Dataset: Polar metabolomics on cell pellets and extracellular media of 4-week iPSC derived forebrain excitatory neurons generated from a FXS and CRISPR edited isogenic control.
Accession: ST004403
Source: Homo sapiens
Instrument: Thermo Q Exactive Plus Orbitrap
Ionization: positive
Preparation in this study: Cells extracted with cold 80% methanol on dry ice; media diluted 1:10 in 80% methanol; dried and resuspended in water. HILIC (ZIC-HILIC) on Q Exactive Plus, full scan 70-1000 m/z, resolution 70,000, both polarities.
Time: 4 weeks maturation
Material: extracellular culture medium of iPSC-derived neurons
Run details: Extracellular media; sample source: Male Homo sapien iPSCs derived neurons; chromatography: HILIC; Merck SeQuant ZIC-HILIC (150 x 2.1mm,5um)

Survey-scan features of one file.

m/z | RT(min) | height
113.108 | 6.76 | 2.8e6
250.051 | 6.76 | 2.4e6
123.044 | 6.76 | 2.2e6
119.049 | 6.76 | 1.2e6
147.044 | 6.78 | 1.2e6
172.097 | 6.81 | 2.1e6
226.045 | 6.81 | 1.2e6
218.102 | 6.86 | 2.8e6
90.092 | 6.86 | 1.1e6
74.097 | 6.90 | 8.6e6
73.077 | 6.90 | 2.4e6
163.116 | 6.95 | 8.0e6
122.081 | 6.97 | 7.1e6
88.076 | 6.97 | 4.8e6
104.071 | 6.97 | 1.3e6
146.165 | 6.97 | 8.6e5
132.102 | 7.02 | 6.7e6
239.106 | 7.02 | 4.5e6
86.097 | 7.02 | 3.3e6
154.990 | 7.02 | 8.5e5
162.113 | 7.05 | 1.6e8
128.954 | 7.07 | 1.1e6
113.108 | 7.14 | 3.7e6
127.087 | 7.14 | 1.3e6
122.072 | 7.14 | 1.2e6
140.082 | 7.14 | 9.2e5
111.056 | 7.14 | 9.2e5
111.092 | 7.16 | 2.3e6
98.072 | 7.16 | 1.9e6
124.087 | 7.16 | 1.4e6
166.053 | 7.21 | 1.5e6
140.082 | 7.26 | 8.6e5
255.101 | 7.28 | 2.3e6
294.118 | 7.36 | 7.3e7
276.108 | 7.36 | 3.9e6
168.077 | 7.36 | 2.7e6
124.087 | 7.36 | 1.4e6
248.113 | 7.36 | 1.0e6
70.066 | 7.36 | 8.7e5
381.129 | 7.47 | 4.0e6
122.072 | 7.47 | 9.7e5
139.123 | 7.50 | 1.0e6
130.159 | 7.62 | 1.9e6
205.068 | 7.62 | 1.2e6
100.113 | 7.62 | 9.6e5
72.081 | 7.64 | 3.9e6
111.092 | 7.64 | 2.3e6
112.087 | 7.64 | 1.1e6
102.055 | 7.67 | 1.0e7
86.097 | 7.67 | 3.0e6
164.029 | 7.67 | 2.8e6
124.087 | 7.67 | 1.3e6
74.061 | 7.71 | 2.7e7
111.092 | 7.71 | 2.2e6
97.076 | 7.71 | 2.2e6
127.087 | 7.71 | 1.1e6
120.066 | 7.74 | 1.7e8
102.055 | 7.74 | 3.5e7
212.095 | 7.74 | 2.9e7
121.069 | 7.74 | 8.0e6
222.116 | 7.74 | 6.4e6
132.102 | 7.74 | 6.2e6
234.077 | 7.74 | 4.4e6
86.097 | 7.74 | 3.2e6
86.061 | 7.74 | 1.9e6
195.080 | 7.74 | 1.5e6
161.092 | 7.74 | 1.2e6
146.081 | 7.74 | 1.1e6
84.045 | 7.74 | 1.1e6
365.105 | 7.74 | 9.9e5
244.098 | 7.74 | 9.1e5
217.062 | 7.74 | 9.0e5
74.061 | 7.76 | 3.3e7
83.061 | 7.76 | 1.3e6
125.071 | 7.76 | 1.1e6
132.077 | 7.78 | 1.2e7
130.159 | 7.78 | 1.6e6
120.062 | 7.78 | 1.1e6
120.061 | 7.78 | 1.1e6
90.055 | 7.81 | 1.1e6
132.066 | 7.83 | 5.0e7
86.061 | 7.83 | 5.0e6
86.097 | 7.83 | 2.6e6
292.103 | 7.83 | 2.4e6
114.055 | 7.83 | 1.0e6
133.069 | 7.86 | 2.8e6
111.056 | 7.86 | 1.3e6
156.077 | 7.88 | 1.9e8
258.110 | 7.88 | 2.1e7
72.081 | 7.88 | 3.5e6
83.061 | 7.88 | 2.9e6
157.074 | 7.88 | 2.0e6
162.097 | 7.88 | 2.0e6
132.077 | 7.90 | 5.3e7
110.072 | 7.90 | 4.6e7
280.092 | 7.90 | 2.6e6
95.061 | 7.90 | 2.1e6
93.045 | 7.90 | 1.4e6
178.059 | 7.93 | 1.0e7
200.041 | 7.93 | 1.8e6
130.159 | 7.93 | 1.7e6
104.107 | 7.93 | 1.1e6
156.082 | 7.93 | 1.0e6
296.066 | 7.93 | 8.5e5
90.055 | 7.95 | 1.1e7
88.076 | 7.95 | 5.2e6
106.087 | 7.95 | 3.0e6
112.087 | 7.95 | 1.2e6
74.097 | 7.97 | 8.0e6
111.056 | 7.97 | 2.1e6
367.066 | 7.97 | 1.9e6
129.066 | 7.97 | 1.4e6
138.103 | 7.97 | 1.2e6
86.097 | 8.00 | 2.6e6
84.045 | 8.07 | 6.3e6
156.070 | 8.09 | 9.1e5
72.081 | 8.12 | 3.5e6
131.118 | 8.12 | 3.3e6
101.071 | 8.12 | 2.1e6
130.159 | 8.12 | 1.6e6
95.061 | 8.12 | 1.5e6
118.087 | 8.14 | 4.5e6
159.149 | 8.14 | 2.0e6
111.056 | 8.14 | 1.9e6
250.051 | 8.14 | 1.4e6
147.076 | 8.16 | 1.1e8
130.050 | 8.16 | 9.5e7
84.045 | 8.16 | 2.1e7
169.058 | 8.16 | 7.7e6
171.076 | 8.16 | 7.4e6
131.053 | 8.16 | 5.4e6
151.048 | 8.16 | 1.1e6
112.087 | 8.16 | 1.0e6
148.073 | 8.16 | 1.0e6
185.032 | 8.16 | 8.7e5
74.097 | 8.19 | 8.7e6
191.040 | 8.19 | 2.6e6
146.093 | 8.19 | 9.1e5
234.077 | 8.21 | 2.9e6
365.105 | 8.26 | 6.3e6
101.071 | 8.26 | 1.7e6
116.071 | 8.28 | 7.1e6
131.118 | 8.28 | 5.4e6
88.076 | 8.28 | 5.2e6
132.102 | 8.28 | 5.1e6
86.097 | 8.28 | 2.8e6
133.061 | 8.28 | 2.2e6
130.159 | 8.28 | 1.9e6
576.193 | 8.28 | 9.8e5
90.092 | 8.28 | 9.6e5
86.097 | 8.48 | 2.6e6
106.051 | 8.48 | 2.3e6
150.014 | 8.52 | 1.9e6
110.072 | 8.55 | 2.3e7
74.097 | 8.55 | 8.4e6
157.074 | 8.55 | 9.9e5
156.077 | 8.57 | 9.5e7
130.159 | 8.57 | 1.6e6
118.061 | 8.60 | 3.6e7
106.050 | 8.60 | 7.2e6
329.149 | 8.60 | 8.6e5
74.097 | 8.62 | 8.2e6
171.149 | 8.62 | 3.5e6
86.097 | 8.62 | 2.6e6
132.102 | 8.69 | 4.7e6
206.055 | 8.69 | 1.2e6
184.073 | 8.72 | 1.4e7
111.056 | 8.76 | 1.1e6
100.113 | 8.79 | 9.8e5
74.097 | 8.81 | 9.3e6
88.076 | 8.84 | 5.2e6
113.108 | 8.84 | 4.1e6
130.159 | 8.84 | 1.6e6
115.123 | 8.84 | 1.4e6
146.165 | 8.84 | 1.3e6
111.056 | 8.84 | 1.2e6
132.102 | 8.93 | 4.1e6
86.097 | 8.93 | 2.4e6
296.098 | 8.96 | 2.6e6
278.087 | 8.96 | 1.4e6
128.954 | 9.01 | 9.0e5
74.097 | 9.03 | 9.9e6
130.159 | 9.05 | 1.6e6
88.076 | 9.17 | 5.0e6
111.056 | 9.17 | 1.1e6
323.108 | 9.25 | 2.0e6
111.056 | 9.29 | 1.2e6
241.031 | 9.29 | 1.1e6
156.077 | 9.34 | 3.8e7
110.072 | 9.34 | 1.0e7
100.113 | 9.37 | 1.1e6
74.097 | 9.39 | 1.0e7
132.102 | 9.39 | 4.1e6
239.014 | 9.39 | 2.5e6
74.097 | 9.44 | 1.1e7
130.159 | 9.44 | 1.6e6
104.107 | 9.51 | 6.5e6
114.092 | 9.51 | 1.4e6
100.113 | 9.51 | 1.1e6
282.082 | 9.58 | 1.0e6
104.107 | 9.61 | 5.9e7
87.092 | 9.61 | 8.8e5
113.108 | 9.65 | 4.4e6
111.092 | 9.65 | 2.9e6
130.159 | 9.65 | 1.7e6
115.123 | 9.65 | 1.7e6
100.113 | 9.65 | 1.1e6
111.056 | 9.65 | 1.1e6
88.076 | 9.68 | 5.6e6
131.118 | 9.68 | 5.3e6
114.092 | 9.68 | 2.6e6
104.107 | 9.70 | 5.4e7
123.056 | 9.70 | 1.8e6
87.092 | 9.73 | 9.2e5
74.097 | 9.85 | 9.7e6
74.097 | 9.89 | 9.6e6
132.102 | 9.89 | 3.3e6
100.113 | 9.89 | 1.1e6
265.112 | 9.99 | 3.7e7
122.072 | 9.99 | 1.1e7
88.076 | 9.99 | 5.5e6
144.048 | 9.99 | 4.5e6
132.102 | 9.99 | 3.6e6
86.097 | 9.99 | 1.9e6
87.092 | 9.99 | 9.4e5
114.092 | 10.02 | 1.2e6
86.097 | 10.16 | 1.8e6
130.159 | 10.28 | 1.5e6
86.097 | 10.33 | 2.0e6
100.113 | 10.47 | 1.1e6
139.123 | 10.47 | 8.6e5
88.076 | 10.50 | 5.4e6
130.159 | 10.50 | 1.5e6
323.145 | 10.50 | 9.8e5
156.077 | 10.52 | 1.2e7
74.097 | 10.52 | 9.3e6
110.072 | 10.52 | 3.2e6
100.113 | 10.55 | 1.1e6
87.092 | 10.55 | 9.8e5
74.097 | 10.57 | 9.6e6
203.150 | 10.60 | 5.2e6
74.097 | 10.67 | 9.2e6
86.097 | 10.67 | 1.6e6
130.159 | 10.67 | 1.6e6
222.116 | 10.69 | 5.9e6
267.174 | 10.69 | 1.2e6
123.056 | 10.81 | 2.2e6
86.097 | 10.81 | 1.7e6
88.076 | 10.91 | 5.3e6
100.113 | 10.91 | 9.9e5
156.077 | 10.98 | 6.7e6
110.072 | 10.98 | 2.0e6
74.097 | 11.12 | 7.5e6
116.071 | 11.17 | 3.3e7
74.097 | 11.17 | 9.9e6
86.097 | 11.17 | 3.2e6
166.086 | 11.17 | 2.4e6
70.066 | 11.17 | 1.7e6
98.072 | 11.17 | 1.6e6
120.081 | 11.17 | 1.4e6
73.077 | 11.17 | 1.1e6
104.107 | 11.17 | 1.1e6
101.071 | 11.17 | 1.1e6
100.113 | 11.20 | 1.1e6
88.076 | 11.22 | 5.5e6
265.139 | 11.22 | 1.2e6
114.092 | 11.22 | 1.1e6
74.097 | 11.25 | 8.6e6
130.159 | 11.25 | 1.6e6
87.092 | 11.29 | 8.8e5
74.097 | 11.37 | 8.2e6
133.097 | 11.54 | 3.3e6
115.087 | 11.54 | 9.2e5
88.076 | 11.66 | 5.4e6
114.092 | 11.68 | 1.1e6
130.159 | 11.75 | 1.4e6
74.097 | 11.87 | 8.4e6
86.097 | 11.90 | 1.4e6
114.092 | 12.02 | 1.1e6
128.954 | 12.14 | 1.7e6
137.071 | 12.16 | 2.6e7
100.113 | 12.19 | 1.1e6
156.077 | 12.35 | 3.0e6
100.113 | 12.43 | 1.5e6
116.071 | 12.45 | 3.0e7
132.102 | 12.45 | 6.2e6
111.092 | 12.45 | 4.3e6
118.087 | 12.45 | 4.2e6
86.097 | 12.45 | 3.1e6
166.086 | 12.45 | 3.0e6
130.159 | 12.45 | 1.9e6
234.077 | 12.45 | 1.8e6
110.072 | 12.45 | 1.6e6
104.107 | 12.45 | 1.6e6
120.081 | 12.45 | 1.6e6
70.066 | 12.45 | 1.5e6
73.077 | 12.45 | 1.5e6
265.112 | 12.45 | 1.4e6
146.165 | 12.45 | 1.3e6
97.077 | 12.45 | 1.3e6
112.087 | 12.45 | 1.1e6
87.092 | 12.45 | 1.1e6
101.071 | 12.45 | 1.1e6
139.123 | 12.45 | 1.0e6
120.066 | 12.45 | 9.0e5
74.097 | 12.47 | 1.5e7
88.076 | 12.47 | 7.0e6
84.081 | 12.47 | 6.9e6
171.149 | 12.50 | 4.0e6
156.077 | 12.52 | 4.0e6
358.201 | 12.55 | 1.5e6
169.095 | 12.55 | 8.6e5
147.113 | 12.57 | 3.4e7
130.086 | 12.57 | 2.0e7
84.081 | 12.57 | 7.6e6
148.116 | 12.57 | 2.3e6
191.103 | 12.57 | 1.0e6
191.077 | 12.59 | 1.8e6
129.102 | 12.59 | 1.3e6
88.076 | 12.74 | 5.9e6
118.087 | 12.74 | 1.7e6
146.165 | 12.74 | 1.0e6
100.113 | 12.79 | 1.2e6
87.092 | 12.79 | 1.0e6
197.101 | 13.05 | 1.9e6
386.207 | 13.08 | 1.2e6
219.083 | 13.08 | 9.0e5
175.119 | 13.10 | 7.9e7
181.139 | 13.10 | 2.5e6
176.116 | 13.10 | 1.2e6
74.097 | 13.12 | 1.1e7
88.076 | 13.12 | 6.2e6
171.149 | 13.12 | 4.1e6
111.092 | 13.12 | 2.1e6
87.092 | 13.12 | 1.4e6
132.102 | 13.20 | 2.2e6
100.112 | 13.24 | 1.3e6
74.097 | 13.27 | 1.3e7
88.076 | 13.27 | 6.5e6
130.159 | 13.27 | 1.7e6
88.076 | 13.39 | 5.8e6
130.159 | 13.39 | 1.6e6
112.087 | 13.39 | 1.0e6
74.097 | 13.46 | 1.1e7
116.071 | 13.53 | 5.8e6
123.056 | 13.56 | 2.5e6
88.076 | 13.58 | 6.1e6
130.159 | 13.58 | 1.6e6
88.076 | 13.75 | 5.5e6
74.097 | 14.04 | 8.1e6
88.076 | 14.21 | 5.5e6
171.149 | 14.28 | 4.0e6
116.071 | 14.32 | 3.5e6
97.077 | 14.35 | 8.6e5
74.097 | 14.37 | 9.0e6
100.113 | 14.52 | 1.2e6
74.097 | 14.54 | 9.8e6
116.071 | 14.54 | 3.2e6
123.056 | 14.64 | 2.8e6
88.076 | 14.71 | 5.2e6
74.097 | 14.76 | 9.9e6
88.076 | 14.78 | 5.9e6
130.159 | 14.97 | 1.8e6
114.092 | 15.05 | 1.5e6
74.097 | 15.09 | 1.2e7
72.082 | 15.09 | 4.1e6
123.056 | 15.09 | 3.0e6
72.081 | 15.19 | 4.5e6
88.076 | 15.22 | 6.6e6
130.159 | 15.22 | 1.7e6
87.092 | 15.22 | 1.3e6
72.081 | 15.55 | 5.6e6
74.097 | 15.58 | 1.4e7
88.076 | 15.58 | 7.2e6
116.071 | 15.58 | 4.5e6
130.159 | 15.58 | 2.0e6
100.113 | 15.58 | 1.5e6
123.056 | 15.65 | 3.2e6
171.149 | 15.67 | 4.3e6
114.092 | 15.67 | 1.7e6
74.097 | 15.70 | 1.4e7
130.159 | 15.79 | 2.0e6
114.092 | 15.79 | 1.6e6
171.149 | 15.82 | 4.3e6
88.076 | 15.89 | 6.3e6
74.097 | 15.91 | 1.3e7
72.081 | 15.91 | 5.7e6
123.056 | 15.91 | 3.3e6
74.097 | 16.06 | 1.2e7
74.097 | 16.13 | 1.2e7
88.076 | 16.25 | 5.5e6
130.159 | 16.37 | 1.7e6
